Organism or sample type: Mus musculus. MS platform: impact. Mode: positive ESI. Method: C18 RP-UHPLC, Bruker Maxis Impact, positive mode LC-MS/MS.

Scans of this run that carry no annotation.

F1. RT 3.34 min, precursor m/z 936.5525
173.135(11%)
226.127(11%)
354.228(17%)
515.303(49%)
732.461(21%)
732.963(16%)
781.997(25%)
782.499(21%)
843.527(11%)
936.552(100%)

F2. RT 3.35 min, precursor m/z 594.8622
86.100(40%)
110.075(53%)
116.074(100%)
129.107(59%)
226.128(72%)
231.132(42%)
369.192(42%)
506.653(38%)
519.334(67%)
554.674(47%)

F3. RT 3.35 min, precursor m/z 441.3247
70.068(12%)
84.084(5%)
86.100(14%)
129.107(12%)
136.080(17%)
183.156(100%)
184.159(12%)
199.188(9%)
211.152(39%)
231.179(10%)

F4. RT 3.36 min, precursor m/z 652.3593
129.107(11%)
136.080(19%)
183.156(22%)
211.152(33%)
233.138(14%)
279.145(100%)
280.148(17%)
374.222(14%)
442.215(13%)
652.359(23%)

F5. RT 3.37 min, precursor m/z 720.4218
129.106(37%)
173.134(100%)
200.109(78%)
201.093(77%)
201.129(38%)
218.120(41%)
226.126(58%)
354.225(51%)
425.265(36%)
524.336(33%)

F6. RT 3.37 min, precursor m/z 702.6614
86.099(29%)
129.106(74%)
130.054(87%)
147.081(100%)
173.134(82%)
201.130(39%)
226.126(51%)
268.174(27%)
354.225(40%)
425.265(33%)

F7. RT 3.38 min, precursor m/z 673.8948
129.106(100%)
214.125(73%)
215.110(70%)
216.105(69%)
216.141(65%)
226.126(89%)
354.226(62%)
425.265(36%)
530.310(60%)
643.398(63%)

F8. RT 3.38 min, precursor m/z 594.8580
86.099(70%)
110.075(94%)
116.074(69%)
129.106(100%)
226.126(75%)
231.131(57%)
355.171(44%)
431.943(39%)
519.332(68%)
549.664(39%)

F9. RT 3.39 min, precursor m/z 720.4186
129.105(39%)
173.133(100%)
200.109(79%)
201.093(75%)
201.128(42%)
218.120(41%)
226.125(65%)
354.224(57%)
425.264(40%)
524.334(36%)

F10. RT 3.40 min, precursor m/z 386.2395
70.067(17%)
116.073(29%)
146.121(23%)
197.134(21%)
211.150(23%)
213.129(100%)
241.124(17%)
257.157(17%)
271.173(72%)
272.176(10%)

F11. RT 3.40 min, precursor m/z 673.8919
84.046(30%)
129.106(100%)
214.124(52%)
215.111(41%)
216.105(51%)
216.140(45%)
226.126(51%)
354.226(31%)
530.310(41%)
643.395(46%)

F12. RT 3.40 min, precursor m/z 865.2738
86.098(9%)
129.105(100%)
226.161(13%)
242.193(21%)
284.148(15%)
343.245(10%)
729.430(12%)
810.474(40%)
811.477(20%)
865.273(72%)

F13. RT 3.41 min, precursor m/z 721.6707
129.105(54%)
173.133(100%)
200.109(73%)
201.093(77%)
201.128(39%)
218.120(34%)
226.125(85%)
354.224(55%)
425.263(38%)
524.334(35%)

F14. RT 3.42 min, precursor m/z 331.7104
86.098(43%)
120.083(37%)
141.105(61%)
155.121(30%)
166.090(30%)
175.122(56%)
253.172(58%)
288.210(100%)
305.168(64%)
322.195(86%)

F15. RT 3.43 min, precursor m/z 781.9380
136.078(96%)
181.101(51%)
268.171(43%)
276.140(48%)
277.125(49%)
292.136(100%)
294.151(42%)
381.259(42%)
420.198(50%)
781.938(62%)

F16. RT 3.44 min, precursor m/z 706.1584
129.104(36%)
130.053(26%)
144.068(100%)
147.079(37%)
161.095(85%)
173.132(74%)
201.127(32%)
226.124(50%)
354.222(38%)
425.260(24%)

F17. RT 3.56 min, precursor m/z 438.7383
84.081(13%)
129.103(9%)
146.060(32%)
159.092(23%)
181.135(8%)
183.150(8%)
188.071(100%)
189.074(12%)
205.099(14%)
386.242(9%)

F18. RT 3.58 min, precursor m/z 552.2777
136.076(100%)
165.055(12%)
182.082(17%)
183.150(25%)
211.145(13%)
268.167(14%)
293.116(14%)
299.141(52%)
327.136(26%)
351.205(12%)

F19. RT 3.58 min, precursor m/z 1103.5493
327.136(10%)
369.216(7%)
497.275(9%)
660.339(7%)
678.350(100%)
679.353(37%)
680.356(9%)
777.418(10%)
794.414(6%)
1103.550(45%)

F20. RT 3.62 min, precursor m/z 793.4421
120.081(21%)
129.103(22%)
183.150(29%)
292.132(46%)
293.117(44%)
310.143(40%)
339.206(28%)
520.282(48%)
591.319(21%)
793.442(100%)

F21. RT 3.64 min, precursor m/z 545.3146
159.093(100%)
160.096(12%)
170.062(38%)
187.089(19%)
204.115(36%)
215.120(11%)
287.154(10%)
298.122(31%)
315.149(47%)
316.151(9%)

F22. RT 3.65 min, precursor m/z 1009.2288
173.130(13%)
226.121(13%)
354.218(18%)
732.441(23%)
732.943(18%)
781.977(34%)
782.477(27%)
782.980(14%)
843.505(14%)
1009.229(100%)

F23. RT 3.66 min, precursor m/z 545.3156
159.093(100%)
160.096(12%)
170.062(38%)
187.089(20%)
200.142(9%)
204.116(35%)
215.120(10%)
287.154(9%)
298.123(28%)
315.149(40%)

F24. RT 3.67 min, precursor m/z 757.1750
120.082(54%)
129.103(35%)
166.088(100%)
173.130(47%)
201.125(27%)
226.121(47%)
237.126(46%)
354.219(41%)
425.255(23%)
730.419(26%)

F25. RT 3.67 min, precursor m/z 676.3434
120.082(25%)
136.077(100%)
137.080(8%)
157.135(10%)
182.083(11%)
185.131(27%)
283.147(35%)
311.143(16%)
329.154(29%)
348.196(28%)

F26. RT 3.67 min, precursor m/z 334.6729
70.066(13%)
84.046(10%)
86.098(24%)
102.057(5%)
120.082(77%)
136.076(100%)
137.081(7%)
199.106(5%)
283.148(27%)
284.155(6%)

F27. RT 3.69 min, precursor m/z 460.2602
86.097(47%)
116.072(100%)
171.079(71%)
200.142(58%)
213.090(37%)
230.116(63%)
288.207(48%)
305.164(61%)
322.191(79%)
435.278(76%)

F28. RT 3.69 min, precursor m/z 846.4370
169.136(21%)
197.131(36%)
245.131(21%)
263.127(27%)
340.192(42%)
346.181(19%)
507.252(100%)
508.256(28%)
650.313(18%)
846.437(92%)

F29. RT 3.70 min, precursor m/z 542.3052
120.082(100%)
129.103(38%)
159.093(15%)
199.110(28%)
217.136(52%)
219.152(47%)
227.106(50%)
245.133(17%)
247.148(18%)
326.176(21%)

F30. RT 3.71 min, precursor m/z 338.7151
86.097(50%)
112.088(35%)
113.108(32%)
120.082(63%)
141.104(66%)
155.119(36%)
180.104(39%)
253.169(78%)
319.181(100%)
336.207(98%)

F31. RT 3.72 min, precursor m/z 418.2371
84.045(10%)
86.097(15%)
132.103(10%)
136.077(100%)
137.080(10%)
171.115(8%)
193.100(7%)
197.131(12%)
243.137(16%)
334.181(13%)

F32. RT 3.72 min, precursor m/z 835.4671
136.077(55%)
243.137(30%)
260.164(24%)
334.181(78%)
371.198(24%)
389.208(20%)
463.225(23%)
576.311(33%)
704.370(26%)
835.467(100%)

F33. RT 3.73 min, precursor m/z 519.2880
86.097(15%)
116.071(19%)
120.082(26%)
129.104(26%)
136.077(31%)
166.088(15%)
213.126(100%)
229.158(23%)
241.122(58%)
242.125(13%)

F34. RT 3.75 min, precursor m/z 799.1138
120.081(23%)
166.087(36%)
169.135(32%)
185.166(40%)
213.161(25%)
226.120(24%)
233.130(29%)
279.136(100%)
524.325(23%)
539.255(29%)

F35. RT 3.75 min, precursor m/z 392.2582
86.097(14%)
120.081(100%)
121.085(9%)
233.167(25%)
234.170(4%)
245.189(7%)

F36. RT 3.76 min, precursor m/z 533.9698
86.097(10%)
120.082(41%)
129.103(30%)
136.077(100%)
165.056(12%)
182.083(14%)
183.150(16%)
235.146(14%)
258.147(10%)
292.131(10%)

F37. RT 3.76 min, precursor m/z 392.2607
86.097(19%)
103.055(3%)
120.082(100%)
121.085(11%)
233.168(22%)
234.171(3%)
245.190(6%)

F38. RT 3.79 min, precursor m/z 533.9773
120.083(81%)
129.105(50%)
136.079(100%)
137.063(20%)
179.074(38%)
183.153(29%)
196.101(40%)
244.136(19%)
247.113(20%)
306.152(17%)

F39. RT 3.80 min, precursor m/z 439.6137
84.083(21%)
86.098(23%)
120.083(100%)
121.086(10%)
129.105(97%)
166.089(28%)
228.139(11%)
229.100(20%)
242.191(12%)
342.186(14%)

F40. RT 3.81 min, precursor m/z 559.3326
86.098(11%)
136.078(100%)
179.074(13%)
183.153(24%)
196.101(18%)
211.149(13%)
268.172(14%)
299.147(50%)
327.142(23%)
351.211(12%)

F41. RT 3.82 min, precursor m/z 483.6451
84.082(20%)
86.098(19%)
129.104(43%)
132.104(17%)
136.078(100%)
183.153(30%)
197.169(14%)
211.149(13%)
339.210(14%)
393.775(17%)

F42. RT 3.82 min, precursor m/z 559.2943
86.098(14%)
129.105(17%)
136.078(100%)
183.153(28%)
196.100(19%)
211.149(14%)
231.129(14%)
268.170(12%)
299.146(46%)
327.141(23%)

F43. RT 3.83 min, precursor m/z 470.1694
182.031(100%)
183.034(8%)
192.105(20%)
220.084(55%)
221.084(8%)
238.095(75%)
239.098(10%)
323.113(52%)
324.115(10%)
395.135(22%)

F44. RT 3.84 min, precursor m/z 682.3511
120.081(12%)
136.076(19%)
213.125(50%)
241.120(55%)
243.136(12%)
257.152(23%)
275.163(17%)
283.147(19%)
372.216(100%)
373.220(22%)

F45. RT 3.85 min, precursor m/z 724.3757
169.135(49%)
197.130(44%)
215.141(23%)
233.151(100%)
326.174(69%)
475.223(24%)
542.755(32%)
543.257(22%)
570.297(21%)
658.828(20%)

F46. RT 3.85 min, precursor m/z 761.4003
323.174(57%)
380.174(53%)
392.196(100%)
410.207(50%)
485.244(56%)
640.372(53%)
673.348(54%)
682.357(52%)
747.877(50%)
748.377(48%)

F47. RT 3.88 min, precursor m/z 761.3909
323.171(57%)
380.171(57%)
392.192(100%)
397.165(45%)
410.202(49%)
485.238(46%)
640.364(46%)
673.339(51%)
682.348(50%)
747.869(42%)

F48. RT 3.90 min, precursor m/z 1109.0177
183.147(14%)
211.141(21%)
212.100(34%)
415.228(81%)
416.231(20%)
845.399(14%)
950.946(48%)
951.447(43%)
951.948(25%)
1109.017(100%)

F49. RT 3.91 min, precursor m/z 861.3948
136.073(17%)
157.095(10%)
185.089(22%)
253.115(16%)
299.135(38%)
327.129(52%)
328.133(11%)
350.166(100%)
351.170(21%)
426.197(15%)

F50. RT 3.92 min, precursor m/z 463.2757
86.093(22%)
120.076(100%)
121.079(9%)
132.097(3%)
191.111(79%)
192.114(11%)
219.105(31%)
220.108(5%)
233.157(9%)
245.177(16%)

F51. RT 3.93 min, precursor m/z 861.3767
136.071(19%)
185.085(24%)
253.109(17%)
299.129(39%)
327.123(52%)
328.126(11%)
350.159(100%)
351.163(22%)
426.188(15%)
521.243(17%)

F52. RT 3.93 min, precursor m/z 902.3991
120.076(14%)
207.106(9%)
227.095(21%)
235.099(37%)
358.185(100%)
359.189(19%)
382.163(47%)
383.167(12%)
521.243(18%)
902.399(10%)

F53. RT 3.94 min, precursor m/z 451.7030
120.077(45%)
132.097(11%)
136.071(100%)
137.073(11%)
183.142(10%)
199.099(12%)
207.105(45%)
227.095(13%)
235.099(35%)
283.137(13%)

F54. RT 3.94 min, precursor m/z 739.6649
86.093(19%)
129.097(14%)
146.055(14%)
159.085(19%)
183.143(37%)
188.064(100%)
205.090(48%)
211.137(20%)
212.096(56%)
415.220(22%)

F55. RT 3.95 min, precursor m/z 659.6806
129.094(100%)
130.057(27%)
159.081(94%)
200.127(31%)
231.156(24%)
439.720(49%)
440.221(26%)
496.258(33%)
539.279(33%)
595.817(30%)

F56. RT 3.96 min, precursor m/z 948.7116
86.091(49%)
129.094(56%)
136.067(100%)
233.115(89%)
261.106(85%)
292.111(76%)
699.337(65%)
699.840(52%)
928.469(57%)
937.458(47%)

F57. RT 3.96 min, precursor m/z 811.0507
136.067(38%)
217.121(27%)
226.105(21%)
230.099(32%)
235.130(30%)
308.178(26%)
340.140(28%)
409.218(21%)
656.321(53%)
809.418(100%)

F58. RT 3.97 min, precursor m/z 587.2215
86.091(31%)
101.065(13%)
110.065(19%)
120.073(42%)
129.094(37%)
136.067(100%)
159.082(18%)
211.133(12%)
299.123(21%)
327.115(11%)

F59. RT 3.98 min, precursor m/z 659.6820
129.094(96%)
130.057(33%)
159.082(100%)
200.128(35%)
439.720(53%)
440.221(27%)
496.260(36%)
539.281(33%)
595.819(31%)
596.320(23%)

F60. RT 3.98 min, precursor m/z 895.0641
323.153(43%)
392.170(60%)
410.179(39%)
491.232(29%)
526.239(22%)
640.329(100%)
641.332(35%)
685.785(24%)
882.883(23%)
883.386(21%)

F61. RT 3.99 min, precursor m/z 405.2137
86.091(34%)
120.073(100%)
141.094(35%)
155.109(33%)
159.082(45%)
166.076(25%)
183.103(26%)
200.127(38%)
253.150(67%)
259.139(25%)

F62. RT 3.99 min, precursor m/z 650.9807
120.073(100%)
129.094(20%)
169.087(20%)
199.096(17%)
217.120(36%)
219.136(85%)
227.090(37%)
245.114(16%)
247.129(39%)
326.152(21%)

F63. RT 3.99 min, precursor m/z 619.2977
120.073(83%)
217.121(33%)
219.136(100%)
220.139(16%)
227.090(41%)
245.114(22%)
247.129(58%)
326.152(33%)
351.182(26%)
460.721(16%)

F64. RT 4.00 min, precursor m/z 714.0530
129.098(100%)
130.060(31%)
159.086(98%)
200.133(32%)
231.163(26%)
315.135(26%)
620.824(57%)
621.326(39%)
677.364(49%)
677.865(40%)

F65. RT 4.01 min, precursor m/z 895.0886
323.162(41%)
392.181(62%)
410.191(37%)
491.246(32%)
526.254(23%)
601.315(96%)
602.318(25%)
640.346(100%)
641.350(34%)
883.410(22%)

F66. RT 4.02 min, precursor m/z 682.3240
120.077(17%)
136.071(22%)
199.101(39%)
227.095(73%)
228.099(9%)
257.142(27%)
275.152(12%)
283.135(21%)
372.201(100%)
373.205(24%)

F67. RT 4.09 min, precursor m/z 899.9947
315.140(28%)
339.197(40%)
355.228(48%)
601.322(28%)
669.358(41%)
702.883(27%)
768.426(51%)
784.413(32%)
834.449(27%)
899.995(100%)

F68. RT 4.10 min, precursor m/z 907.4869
227.098(30%)
245.124(15%)
326.165(36%)
491.241(100%)
492.244(28%)
570.282(17%)
735.357(76%)
736.361(35%)
740.384(16%)
905.460(50%)

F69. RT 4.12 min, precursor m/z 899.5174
227.098(35%)
315.140(56%)
326.165(40%)
355.228(88%)
491.241(100%)
541.304(29%)
669.360(46%)
735.358(69%)
768.427(55%)
899.519(63%)

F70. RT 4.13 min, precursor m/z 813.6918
120.078(11%)
199.104(17%)
227.098(71%)
279.165(15%)
283.139(14%)
311.134(10%)
340.181(47%)
505.257(100%)
506.259(25%)
650.306(11%)

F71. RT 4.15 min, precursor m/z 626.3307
120.078(97%)
213.119(26%)
217.129(44%)
219.145(100%)
241.114(59%)
247.140(64%)
340.180(36%)
351.195(25%)
623.020(85%)
624.022(25%)

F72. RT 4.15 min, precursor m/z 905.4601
217.129(18%)
227.098(38%)
245.124(19%)
268.160(16%)
326.165(40%)
491.241(100%)
492.245(31%)
735.357(62%)
736.361(29%)
905.459(31%)

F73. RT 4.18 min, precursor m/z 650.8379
136.073(61%)
212.099(73%)
217.130(49%)
235.139(56%)
245.124(39%)
299.129(36%)
337.217(100%)
365.212(69%)
413.196(39%)
430.221(85%)

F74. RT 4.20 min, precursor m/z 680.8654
70.063(6%)
110.069(9%)
183.146(8%)
189.084(9%)
217.078(17%)
229.150(100%)
230.153(16%)
316.143(6%)
494.226(6%)
672.310(6%)

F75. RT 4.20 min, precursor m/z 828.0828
120.079(31%)
219.129(58%)
323.165(47%)
392.185(100%)
410.196(53%)
485.230(41%)
673.331(38%)
747.859(37%)
821.390(45%)
821.893(43%)

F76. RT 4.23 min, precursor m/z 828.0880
219.131(65%)
295.136(48%)
323.167(54%)
392.189(100%)
410.199(68%)
485.234(41%)
682.343(40%)
747.861(48%)
821.393(48%)
821.897(43%)

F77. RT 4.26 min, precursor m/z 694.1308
120.079(11%)
136.074(16%)
213.121(56%)
241.116(71%)
257.147(11%)
271.162(29%)
283.141(20%)
289.173(17%)
386.225(100%)
387.228(16%)

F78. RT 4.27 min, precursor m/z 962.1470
219.132(55%)
323.168(64%)
392.189(100%)
410.200(64%)
491.257(64%)
685.818(40%)
686.320(29%)
840.475(61%)
948.445(44%)
948.949(48%)

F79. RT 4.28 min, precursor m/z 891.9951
136.074(62%)
169.132(20%)
181.096(38%)
292.126(100%)
342.236(39%)
392.190(22%)
421.168(69%)
681.412(33%)
681.914(25%)
891.994(97%)

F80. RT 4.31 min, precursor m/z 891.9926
120.079(38%)
136.074(85%)
292.126(100%)
323.167(44%)
342.235(42%)
392.189(83%)
410.200(46%)
421.168(71%)
640.359(45%)
891.992(80%)

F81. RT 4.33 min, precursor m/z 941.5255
136.073(41%)
181.095(24%)
292.125(65%)
421.166(51%)
441.302(22%)
730.368(19%)
730.944(20%)
825.943(19%)
826.445(17%)
941.526(100%)

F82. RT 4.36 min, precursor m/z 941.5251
136.073(45%)
181.094(27%)
292.125(71%)
421.166(55%)
441.302(23%)
730.367(19%)
730.943(21%)
825.943(20%)
826.445(18%)
941.526(100%)

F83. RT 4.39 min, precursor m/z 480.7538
86.095(26%)
120.079(100%)
121.082(34%)
146.115(39%)
147.118(14%)
191.115(86%)
192.118(53%)
219.110(33%)
220.114(28%)
259.198(15%)

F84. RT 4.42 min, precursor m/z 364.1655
103.052(15%)
120.078(100%)
121.083(8%)
222.097(6%)
262.121(6%)
284.132(7%)
285.121(7%)
326.142(31%)
341.143(6%)
349.144(5%)

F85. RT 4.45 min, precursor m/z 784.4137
227.100(20%)
326.167(14%)
337.250(34%)
462.263(100%)
463.266(34%)
464.265(9%)
480.274(12%)
491.245(27%)
492.248(9%)
735.365(20%)

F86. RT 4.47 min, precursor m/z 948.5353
136.074(32%)
181.095(22%)
292.126(100%)
293.129(15%)
435.183(56%)
441.303(21%)
730.945(19%)
744.386(15%)
832.952(16%)
948.535(96%)

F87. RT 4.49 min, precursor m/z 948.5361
136.074(35%)
181.095(23%)
292.126(100%)
293.129(16%)
435.183(53%)
441.303(20%)
730.946(18%)
744.386(14%)
832.953(14%)
948.536(83%)

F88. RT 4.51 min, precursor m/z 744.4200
86.095(29%)
110.070(51%)
120.078(30%)
129.100(80%)
136.072(36%)
183.149(70%)
203.099(28%)
211.141(72%)
231.096(66%)
342.236(100%)

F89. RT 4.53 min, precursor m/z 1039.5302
120.079(34%)
129.101(22%)
226.115(16%)
323.167(39%)
392.188(42%)
410.200(29%)
491.256(30%)
640.360(100%)
641.361(25%)
673.327(17%)

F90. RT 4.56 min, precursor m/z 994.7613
120.079(42%)
129.100(37%)
323.168(51%)
392.188(72%)
410.199(45%)
640.360(100%)
641.362(33%)
903.802(31%)
904.138(40%)
904.471(38%)

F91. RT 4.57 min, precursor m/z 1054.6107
136.074(18%)
199.178(13%)
227.173(24%)
292.126(26%)
421.167(25%)
441.303(21%)
518.292(17%)
647.333(47%)
648.336(17%)
1054.611(100%)

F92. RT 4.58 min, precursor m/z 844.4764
183.147(33%)
187.142(91%)
211.142(40%)
215.137(44%)
245.183(11%)
342.236(100%)
343.238(21%)
431.210(18%)
552.370(11%)
844.477(23%)

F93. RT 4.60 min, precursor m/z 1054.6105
136.074(19%)
227.173(28%)
292.126(30%)
421.168(28%)
441.303(24%)
518.293(20%)
534.250(14%)
647.334(53%)
648.337(18%)
1054.611(100%)

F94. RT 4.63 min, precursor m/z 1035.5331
120.079(17%)
323.169(36%)
392.189(51%)
395.225(15%)
410.200(30%)
491.256(30%)
526.265(17%)
640.360(100%)
641.364(36%)
673.328(14%)

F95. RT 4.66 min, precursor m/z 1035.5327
120.079(18%)
323.168(37%)
392.189(54%)
395.224(15%)
410.200(31%)
491.256(30%)
526.265(18%)
543.308(15%)
640.359(100%)
641.363(34%)

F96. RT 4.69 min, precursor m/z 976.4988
136.074(77%)
217.131(80%)
235.141(100%)
245.126(53%)
263.137(54%)
340.158(52%)
475.218(47%)
700.352(35%)
709.693(35%)
710.028(36%)

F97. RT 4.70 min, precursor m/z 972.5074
136.074(80%)
217.131(88%)
227.100(43%)
235.141(100%)
245.126(65%)
263.136(60%)
340.158(55%)
475.218(63%)
583.317(44%)
700.354(37%)

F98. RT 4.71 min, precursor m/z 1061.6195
136.074(25%)
227.173(34%)
292.126(44%)
435.184(24%)
441.303(26%)
518.292(35%)
548.267(21%)
661.349(61%)
662.352(22%)
1061.619(100%)

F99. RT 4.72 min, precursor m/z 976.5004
136.073(72%)
217.131(81%)
226.115(29%)
235.141(100%)
245.125(62%)
263.136(55%)
340.159(53%)
475.219(38%)
710.029(36%)
710.362(28%)

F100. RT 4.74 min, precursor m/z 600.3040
120.079(100%)
166.084(35%)
199.106(25%)
217.131(34%)
227.100(62%)
245.126(36%)
267.146(53%)
295.141(61%)
326.168(21%)
394.208(27%)

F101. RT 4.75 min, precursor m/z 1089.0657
120.079(17%)
187.142(20%)
323.168(39%)
392.189(51%)
410.199(35%)
491.257(35%)
526.265(17%)
543.307(15%)
640.360(100%)
641.363(31%)

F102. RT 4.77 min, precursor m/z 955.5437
120.079(20%)
136.074(44%)
181.095(23%)
216.096(24%)
245.184(19%)
292.126(100%)
392.190(23%)
435.183(53%)
640.362(20%)
955.545(55%)

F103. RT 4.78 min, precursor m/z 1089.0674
120.079(29%)
323.169(69%)
392.189(100%)
410.200(65%)
491.256(60%)
509.266(30%)
526.267(32%)
640.359(98%)
641.363(29%)
840.473(39%)

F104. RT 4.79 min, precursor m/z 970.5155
213.121(32%)
235.142(37%)
241.116(57%)
340.181(42%)
342.178(37%)
455.261(38%)
489.234(74%)
583.318(100%)
584.320(35%)
638.344(44%)

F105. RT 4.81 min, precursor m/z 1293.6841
241.116(30%)
326.168(16%)
340.184(26%)
455.260(16%)
489.233(100%)
490.236(23%)
583.318(68%)
584.321(23%)
1071.545(23%)
1072.546(13%)

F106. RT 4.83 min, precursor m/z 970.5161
217.131(37%)
227.099(48%)
235.141(42%)
263.138(51%)
342.178(36%)
455.260(50%)
489.233(66%)
583.318(100%)
584.321(40%)
638.344(40%)

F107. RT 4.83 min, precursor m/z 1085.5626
120.079(35%)
219.131(32%)
323.168(71%)
392.189(100%)
395.223(29%)
410.199(60%)
491.256(73%)
526.264(31%)
640.362(57%)
840.474(58%)

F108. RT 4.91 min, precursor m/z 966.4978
217.131(50%)
226.117(63%)
227.100(75%)
235.141(52%)
245.126(61%)
263.136(49%)
326.167(56%)
340.159(100%)
475.218(87%)
583.317(57%)

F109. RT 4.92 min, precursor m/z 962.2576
217.131(47%)
226.116(50%)
227.101(78%)
326.168(51%)
340.158(85%)
365.215(47%)
453.241(47%)
464.278(93%)
475.218(100%)
583.317(60%)

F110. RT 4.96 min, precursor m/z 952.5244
227.100(86%)
326.168(57%)
340.158(64%)
453.241(39%)
455.259(42%)
457.262(81%)
583.318(100%)
584.320(40%)
638.345(45%)
933.531(34%)

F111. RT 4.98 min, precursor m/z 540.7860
120.079(100%)
169.095(16%)
180.100(62%)
213.120(34%)
217.131(35%)
219.146(36%)
241.116(45%)
245.126(34%)
247.141(24%)
340.184(15%)

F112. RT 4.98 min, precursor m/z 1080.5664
241.116(36%)
340.184(45%)
519.276(100%)
520.279(29%)
584.302(26%)
763.395(79%)
764.398(36%)
834.432(22%)
901.473(22%)
1080.567(72%)

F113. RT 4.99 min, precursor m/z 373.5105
103.052(18%)
120.079(100%)
121.081(11%)
257.098(4%)
270.111(5%)
271.101(5%)
275.125(7%)
333.150(31%)
333.653(15%)
353.152(4%)

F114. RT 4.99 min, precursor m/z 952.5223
226.116(42%)
227.100(85%)
326.168(64%)
340.158(73%)
453.241(33%)
455.260(44%)
457.261(89%)
583.317(100%)
584.322(37%)
638.343(42%)

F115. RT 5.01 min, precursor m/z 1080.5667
241.115(43%)
340.183(51%)
485.236(21%)
519.277(100%)
520.280(28%)
584.303(24%)
763.395(72%)
764.399(35%)
901.473(23%)
1080.566(61%)

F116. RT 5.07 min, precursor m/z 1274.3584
241.115(39%)
340.182(40%)
471.277(95%)
472.282(32%)
489.234(36%)
583.318(100%)
584.321(33%)
638.345(45%)
1032.597(35%)
1053.588(32%)

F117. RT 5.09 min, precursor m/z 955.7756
120.079(53%)
136.075(41%)
217.131(51%)
226.117(56%)
245.128(41%)
340.160(72%)
392.191(47%)
471.278(48%)
583.316(100%)
638.346(48%)

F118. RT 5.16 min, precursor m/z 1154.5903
120.079(35%)
169.132(42%)
197.126(53%)
219.132(40%)
323.168(75%)
326.169(100%)
392.188(100%)
410.199(78%)
491.257(71%)
840.475(66%)
